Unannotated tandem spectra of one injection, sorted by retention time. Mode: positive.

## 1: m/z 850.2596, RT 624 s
peak_mz	rel. int.
73.047	49
149.047	64
221.089	53
223.062	213
224.064	47
225.057	31
239.100	38
281.050	104
282.054	113
283.052	37
285.012	59
297.083	110
298.080	34
299.061	283
300.063	120
341.017	114
355.068	1000
356.069	366
357.066	251
358.067	51
359.031	309
360.028	106
361.022	40
371.101	814
372.101	218
373.096	151
374.086	36
415.036	58
429.091	258
430.088	143
431.085	108
445.122	236
446.121	56
447.118	99
503.105	86
520.142	38

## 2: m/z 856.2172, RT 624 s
peak_mz	rel. int.
147.064	30
149.046	36
167.053	42
181.086	35
190.901	34
223.066	137
224.063	45
225.061	38
281.049	50
284.049	28
287.008	28
299.061	93
300.062	66
302.059	27
342.022	55
355.069	364
356.069	238
357.069	199
358.069	133
359.028	79
359.066	29
360.035	30
360.333	32
361.028	56
371.100	162
372.102	143
373.097	276
374.102	87
429.090	74
430.091	142
431.087	139
432.084	36
445.122	73
446.119	70
447.122	70
856.211	1000

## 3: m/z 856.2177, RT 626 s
peak_mz	rel. int.
64.976	47
181.945	56
190.906	112
191.902	56
221.085	71
225.053	75
239.098	44
240.102	53
284.045	58
297.077	69
299.062	204
300.060	116
301.060	47
342.013	43
355.067	320
356.068	291
357.066	627
358.066	230
359.068	64
360.029	71
361.029	95
371.100	269
372.104	152
373.100	315
374.097	142
416.039	44
429.086	132
430.088	108
431.091	130
432.084	125
445.115	54
446.126	61
447.124	138
448.117	71
619.187	52
856.207	1000

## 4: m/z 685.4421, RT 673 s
peak_mz	rel. int.
685.435	1000

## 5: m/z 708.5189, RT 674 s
peak_mz	rel. int.
80.950	50
132.987	44
192.079	34
216.922	55
311.140	35
439.207	69
495.266	360
496.262	111
497.279	47
551.327	673
552.332	246
553.338	130
607.391	1000
608.396	391
609.396	103
663.454	819
664.455	489
665.458	163
666.460	34
705.425	44

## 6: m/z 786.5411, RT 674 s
peak_mz	rel. int.
80.945	39
90.978	48
122.096	347
124.087	1000
125.091	95
159.974	39
226.954	61
271.094	38
408.159	40
423.208	46
495.266	51
496.267	71
551.329	136
552.325	100
607.393	331
608.401	130
609.390	64
663.451	292
664.446	101
740.245	39

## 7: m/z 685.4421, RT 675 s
peak_mz	rel. int.
685.436	1000

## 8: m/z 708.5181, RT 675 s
peak_mz	rel. int.
90.978	23
143.042	27
156.987	42
181.949	32
226.945	53
237.112	29
316.196	23
375.055	29
405.217	25
439.202	56
440.213	39
495.265	508
496.267	177
497.273	29
551.329	766
552.330	397
553.335	129
607.390	1000
608.395	377
609.398	119
663.371	23
663.453	721
664.457	389
665.463	115
666.472	31
706.386	25
706.525	23

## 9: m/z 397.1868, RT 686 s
peak_mz	rel. int.
71.982	56
77.005	40
80.949	83
90.976	1000
103.013	51
111.080	51
116.994	40
123.043	181
123.082	43
125.019	42
132.986	51
158.962	228
159.042	39
163.077	52
167.072	41
175.035	79
177.083	49
179.067	69
191.026	39
209.079	94
211.092	43
223.095	68
237.113	57
238.116	65
239.088	50
245.120	45
247.095	51
265.115	60
300.143	41
323.147	51
329.163	40
337.160	65
394.999	45
395.195	88
395.239	58
397.185	75

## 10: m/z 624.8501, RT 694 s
peak_mz	rel. int.
137.055	29
158.961	27
179.107	30
209.078	28
216.922	70
226.952	163
352.897	51
362.919	25
420.877	22
441.205	27
486.071	23
493.001	24
540.005	23
554.960	26
555.216	26
621.397	25
621.547	36
622.029	1000
623.036	140

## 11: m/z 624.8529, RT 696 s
peak_mz	rel. int.
120.986	27
158.963	77
200.950	25
216.922	67
226.951	117
273.142	26
351.176	27
353.162	42
362.923	28
371.106	26
429.087	24
554.965	27
555.008	23
559.128	24
621.535	31
622.028	1000
623.033	161

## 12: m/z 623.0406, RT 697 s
peak_mz	rel. int.
123.041	182
148.982	255
158.966	190
195.100	340
209.080	155
216.923	247
226.951	1000
258.952	224
289.948	192
305.136	155
419.133	155
421.201	163
453.220	237
476.003	295
477.991	379
537.179	155
540.010	492
558.018	176

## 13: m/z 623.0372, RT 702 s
peak_mz	rel. int.
158.966	211
200.945	258
216.921	541
226.953	1000
231.059	238
251.124	297
311.017	195
332.981	195
335.187	248
352.902	211
353.052	215
408.953	201
410.302	198
554.962	241
556.972	208
620.857	211
621.323	310
621.431	251

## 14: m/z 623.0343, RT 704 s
peak_mz	rel. int.
90.976	310
158.963	195
200.948	171
216.920	350
226.951	1000
284.955	166
295.154	166
323.065	155
420.896	195
540.002	208
541.008	218
559.130	158
621.350	168
621.392	176
623.031	871

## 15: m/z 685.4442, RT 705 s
peak_mz	rel. int.
80.948	356
90.979	961
158.960	411
162.992	389
175.032	372
188.958	356
216.924	650
226.952	1000
264.975	344
295.152	372
311.151	517
519.263	372
614.960	394
683.611	400

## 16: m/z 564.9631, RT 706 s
peak_mz	rel. int.
64.977	86
90.976	69
158.963	195
175.035	67
205.045	70
226.952	1000
237.112	63
243.940	68
321.122	67
330.843	59
362.923	120
364.958	55
421.230	61
561.395	67
562.124	60
563.277	125
563.324	96
563.399	72

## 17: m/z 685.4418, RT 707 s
peak_mz	rel. int.
90.976	23
158.965	26
189.048	28
216.923	61
218.914	20
226.950	78
251.121	22
289.100	20
301.172	23
321.071	21
343.218	44
355.157	20
683.644	22
685.436	1000

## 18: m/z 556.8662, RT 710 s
peak_mz	rel. int.
80.949	189
123.036	227
158.965	484
179.098	183
216.923	758
218.920	491
226.952	1000
237.106	230
256.952	193
271.115	177
284.960	211
295.159	273
352.900	314
386.980	186
420.890	208
422.895	177
515.017	295
554.320	193
555.278	609

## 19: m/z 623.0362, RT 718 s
peak_mz	rel. int.
64.977	243
90.979	216
158.962	402
200.949	206
209.091	206
216.920	662
226.954	977
229.010	226
269.138	203
292.928	196
311.110	196
319.061	206
352.903	226
415.973	263
475.991	351
477.984	561
540.002	1000
623.035	608

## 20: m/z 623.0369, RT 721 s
peak_mz	rel. int.
90.977	273
140.071	146
158.960	241
200.952	144
216.922	505
226.953	791
231.057	151
267.119	135
323.148	155
333.949	180
352.898	237
390.854	128
415.965	171
416.001	201
455.992	135
475.987	140
477.980	216
540.006	685
558.009	372
619.413	146
621.396	128
623.032	1000

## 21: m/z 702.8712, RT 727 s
peak_mz	rel. int.
158.965	113
226.952	1000
227.954	43
294.937	64
336.924	25
362.927	227
430.912	117

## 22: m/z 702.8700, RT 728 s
peak_mz	rel. int.
90.976	58
158.964	174
226.951	1000
227.955	50
294.938	62
362.926	142
430.914	91

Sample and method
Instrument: maXis
Run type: blank
Title: IBD Severity Part 2 Human Samples
